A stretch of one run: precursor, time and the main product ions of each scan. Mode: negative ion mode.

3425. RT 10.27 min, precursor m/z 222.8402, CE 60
99.924 100
107.890 7
108.908 7
150.825 6
164.028 7

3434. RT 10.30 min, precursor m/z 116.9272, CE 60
99.924 100
100.924 15
116.927 12

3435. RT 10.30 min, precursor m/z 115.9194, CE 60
99.924 100
100.924 5
115.919 14

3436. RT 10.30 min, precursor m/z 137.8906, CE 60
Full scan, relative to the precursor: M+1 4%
52.961 2
65.038 3
73.918 2
76.056 2
93.033 21
94.037 4
99.924 100
100.925 25
101.923 17
137.891 6

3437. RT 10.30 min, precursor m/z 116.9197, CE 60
99.924 100
100.925 14

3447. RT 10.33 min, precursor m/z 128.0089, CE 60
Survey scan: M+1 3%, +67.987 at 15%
55.155 19
55.234 17
60.589 17
62.158 17
64.491 21
78.614 21
92.343 100
97.731 18
99.924 23
109.244 22
126.179 22

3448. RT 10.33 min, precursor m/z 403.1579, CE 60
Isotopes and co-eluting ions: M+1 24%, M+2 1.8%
99.924 100
100.925 2
100.932 4
115.919 16
116.927 40
265.332 2
275.308 2
397.067 2

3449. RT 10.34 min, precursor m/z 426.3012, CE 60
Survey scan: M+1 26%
89.867 81
99.924 96
114.096 78
116.927 100

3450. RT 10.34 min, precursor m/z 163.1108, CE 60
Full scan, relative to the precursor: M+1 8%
52.049 22
61.987 100
87.116 22
89.924 46
153.008 28

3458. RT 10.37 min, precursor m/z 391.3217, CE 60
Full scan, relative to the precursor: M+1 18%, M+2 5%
50.196 58
55.228 70
55.812 57
66.115 71
68.045 75
387.805 100

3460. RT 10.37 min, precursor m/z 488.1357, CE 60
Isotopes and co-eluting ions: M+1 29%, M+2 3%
57.975 2
61.987 6
99.924 100
100.924 6
100.932 3
115.919 19
116.927 46
452.195 3

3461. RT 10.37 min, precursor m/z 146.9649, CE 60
61.987 100

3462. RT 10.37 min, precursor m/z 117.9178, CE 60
99.924 100
100.924 44
101.923 16
101.929 2

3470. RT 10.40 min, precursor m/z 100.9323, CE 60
99.924 100
100.924 9
100.932 8
100.959 1

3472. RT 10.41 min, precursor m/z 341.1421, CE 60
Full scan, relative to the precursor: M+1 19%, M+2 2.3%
99.924 89
100.924 5
100.932 7
115.919 17
116.927 100
117.927 5
163.111 2

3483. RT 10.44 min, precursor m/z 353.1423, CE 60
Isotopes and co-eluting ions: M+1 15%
59.897 15
70.007 16
99.924 100
115.920 17
116.927 82
160.169 16
182.000 18
340.718 17

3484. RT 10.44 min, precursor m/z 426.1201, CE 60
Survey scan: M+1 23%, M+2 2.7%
51.906 2
61.987 4
84.937 3
99.924 75
100.932 3
115.919 21
116.927 100
185.148 4
235.205 4
296.110 3

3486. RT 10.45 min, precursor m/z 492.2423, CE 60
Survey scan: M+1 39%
99.924 100
109.150 23
115.919 40
121.043 25
187.223 23
204.938 22
249.110 22

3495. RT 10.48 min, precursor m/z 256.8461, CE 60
61.987 5
99.924 100
116.927 75
122.842 5

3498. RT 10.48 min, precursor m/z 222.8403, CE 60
61.987 4
78.113 5
99.924 100
100.924 9

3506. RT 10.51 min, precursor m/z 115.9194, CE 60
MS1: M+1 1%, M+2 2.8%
99.924 100
100.924 6
115.919 9

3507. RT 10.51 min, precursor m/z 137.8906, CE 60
93.033 10
99.924 100
100.924 28
101.923 15
101.928 4
137.891 15

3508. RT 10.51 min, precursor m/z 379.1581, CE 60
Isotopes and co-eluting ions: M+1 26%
84.937 2
99.924 100
100.925 5
100.932 7
115.919 15
116.927 95
117.927 5

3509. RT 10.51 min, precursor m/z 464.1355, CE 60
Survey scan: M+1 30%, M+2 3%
61.987 4
69.980 2
99.924 100
100.925 3
100.932 4
115.919 22
116.927 91
325.166 2

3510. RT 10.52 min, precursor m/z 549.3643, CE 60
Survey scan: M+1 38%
51.939 69
246.810 88
359.690 92
520.938 100

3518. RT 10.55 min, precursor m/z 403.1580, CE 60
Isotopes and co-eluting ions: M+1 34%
81.002 4
99.924 100
100.925 6
100.931 4
115.919 7
116.927 37
125.876 4
131.051 4

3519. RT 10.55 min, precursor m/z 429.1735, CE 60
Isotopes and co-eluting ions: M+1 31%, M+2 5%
99.924 100
100.925 5
100.932 13
115.919 44
116.927 52

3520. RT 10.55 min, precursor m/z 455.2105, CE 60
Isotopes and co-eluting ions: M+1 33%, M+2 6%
71.012 7
84.937 3
99.924 100
100.924 8
100.932 26
115.919 70
116.927 49

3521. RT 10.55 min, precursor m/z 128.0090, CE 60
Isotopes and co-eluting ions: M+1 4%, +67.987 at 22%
54.298 30
72.095 26
92.344 100
96.667 27
99.924 38

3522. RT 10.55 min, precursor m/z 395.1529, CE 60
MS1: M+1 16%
99.924 77
100.932 34
106.051 7
115.920 100
157.975 7
171.888 8
240.728 9
340.019 8

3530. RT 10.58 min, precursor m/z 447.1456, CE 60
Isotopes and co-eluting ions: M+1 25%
52.931 7
57.899 7
91.874 9
99.924 100
115.919 14
116.927 92
130.110 7
142.907 9
378.148 8
378.303 8
380.769 8
389.683 8

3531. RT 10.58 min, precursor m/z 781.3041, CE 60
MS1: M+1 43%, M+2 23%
81.882 14
99.924 100
115.920 14
116.927 94
395.301 13
455.836 15
503.974 17

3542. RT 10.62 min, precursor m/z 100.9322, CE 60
83.929 6
100.932 100

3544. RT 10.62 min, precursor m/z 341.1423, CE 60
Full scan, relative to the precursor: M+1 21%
99.924 93
100.924 3
100.932 3
115.919 15
116.927 100
117.927 3
224.752 2

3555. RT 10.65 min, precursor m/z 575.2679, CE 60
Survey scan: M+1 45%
82.088 22
95.992 25
99.924 100
160.898 20
180.047 26
287.969 29
440.658 25

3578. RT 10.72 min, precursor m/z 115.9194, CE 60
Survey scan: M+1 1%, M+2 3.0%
99.924 100
100.924 6
115.919 10

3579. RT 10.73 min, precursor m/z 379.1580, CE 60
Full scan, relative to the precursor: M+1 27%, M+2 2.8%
99.924 100
100.925 3
100.932 5
115.920 18
116.927 87

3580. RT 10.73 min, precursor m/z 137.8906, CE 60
93.033 23
99.924 100
100.075 2
100.924 25
101.923 14
101.929 3
137.890 10

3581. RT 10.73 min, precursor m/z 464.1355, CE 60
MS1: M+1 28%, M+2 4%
70.921 12
99.924 78
105.859 11
115.919 27
116.927 100
333.324 12
409.766 12

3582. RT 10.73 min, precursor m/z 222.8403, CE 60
71.729 6
74.596 6
85.398 7
85.775 6
92.346 7
99.924 100
100.925 10
116.548 7

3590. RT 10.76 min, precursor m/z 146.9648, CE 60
61.987 100
116.920 3
117.918 2

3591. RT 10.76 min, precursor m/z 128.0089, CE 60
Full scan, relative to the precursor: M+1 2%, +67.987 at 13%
54.525 60
65.526 63
69.300 67
99.925 100
121.506 84

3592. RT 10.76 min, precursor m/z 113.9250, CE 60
97.930 100
113.925 19

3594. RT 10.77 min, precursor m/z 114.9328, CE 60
97.930 5
99.924 100

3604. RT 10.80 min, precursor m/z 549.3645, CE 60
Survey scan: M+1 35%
59.012 100
167.071 84
173.898 73
288.731 76
463.301 71

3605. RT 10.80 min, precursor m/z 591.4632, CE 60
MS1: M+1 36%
362.833 95
370.743 98
484.833 91
558.036 100
583.507 100

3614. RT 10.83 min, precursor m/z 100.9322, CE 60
99.924 100
100.925 8
100.932 8
100.960 2

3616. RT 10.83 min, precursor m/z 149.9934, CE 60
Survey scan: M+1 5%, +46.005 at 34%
61.987 11
92.343 18
103.716 11
106.806 14
110.821 16
118.898 100

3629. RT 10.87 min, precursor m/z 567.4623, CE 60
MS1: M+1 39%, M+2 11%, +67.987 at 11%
61.987 90
68.961 74
93.967 80
119.996 93
150.881 92
203.176 86
289.338 92
405.174 100

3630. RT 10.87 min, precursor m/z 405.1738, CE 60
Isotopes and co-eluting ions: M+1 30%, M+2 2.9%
99.924 100
115.919 11
116.927 81
150.164 7
277.881 5

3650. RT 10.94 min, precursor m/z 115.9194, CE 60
99.924 100
100.925 6
115.919 11

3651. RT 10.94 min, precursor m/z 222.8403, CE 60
55.953 3
99.924 100
140.161 4
166.917 5

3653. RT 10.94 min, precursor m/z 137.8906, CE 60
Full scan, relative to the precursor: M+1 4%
65.038 4
93.033 42
99.924 100
100.924 22
101.923 7
137.890 10

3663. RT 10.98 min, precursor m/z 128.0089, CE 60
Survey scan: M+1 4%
59.028 37
60.931 36
99.924 100
117.060 48

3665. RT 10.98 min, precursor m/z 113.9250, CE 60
97.930 100
113.925 19

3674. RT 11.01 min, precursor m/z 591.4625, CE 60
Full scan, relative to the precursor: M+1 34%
52.527 80
56.729 80
66.697 80
101.426 83
111.140 86
181.354 94
198.320 100
206.846 95
220.672 100
262.894 93

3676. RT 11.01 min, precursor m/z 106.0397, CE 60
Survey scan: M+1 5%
58.763 57
60.157 78
63.060 62
63.749 70
64.005 60
73.793 70
92.344 100

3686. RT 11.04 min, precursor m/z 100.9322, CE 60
99.924 100
100.925 8
100.932 8
100.960 1

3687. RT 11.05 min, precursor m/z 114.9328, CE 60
97.930 5
99.924 100

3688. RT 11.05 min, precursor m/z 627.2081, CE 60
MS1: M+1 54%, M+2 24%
61.987 5
99.924 100
158.180 3
412.476 3
432.516 3

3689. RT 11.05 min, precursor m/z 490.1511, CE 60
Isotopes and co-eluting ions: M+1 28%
79.906 11
99.924 100
115.919 15
116.927 65
270.802 11

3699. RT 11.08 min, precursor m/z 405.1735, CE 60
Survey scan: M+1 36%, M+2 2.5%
61.987 6
99.924 100
100.925 5
115.919 20
116.927 94
225.913 6
350.183 5

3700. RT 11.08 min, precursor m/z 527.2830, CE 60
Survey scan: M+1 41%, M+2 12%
61.987 2
96.871 2
99.924 34
100.932 27
115.919 100
116.927 10
174.080 2
445.539 3

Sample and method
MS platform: Thermo Q Exactive Orbitrap
Run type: pooled QC
Sample: chromatography: Reversed phase; ACQUITY UPLC HSS T3 (100 x 2.1mm, 1.8um); material: Feces; duration: 2 weeks
Project: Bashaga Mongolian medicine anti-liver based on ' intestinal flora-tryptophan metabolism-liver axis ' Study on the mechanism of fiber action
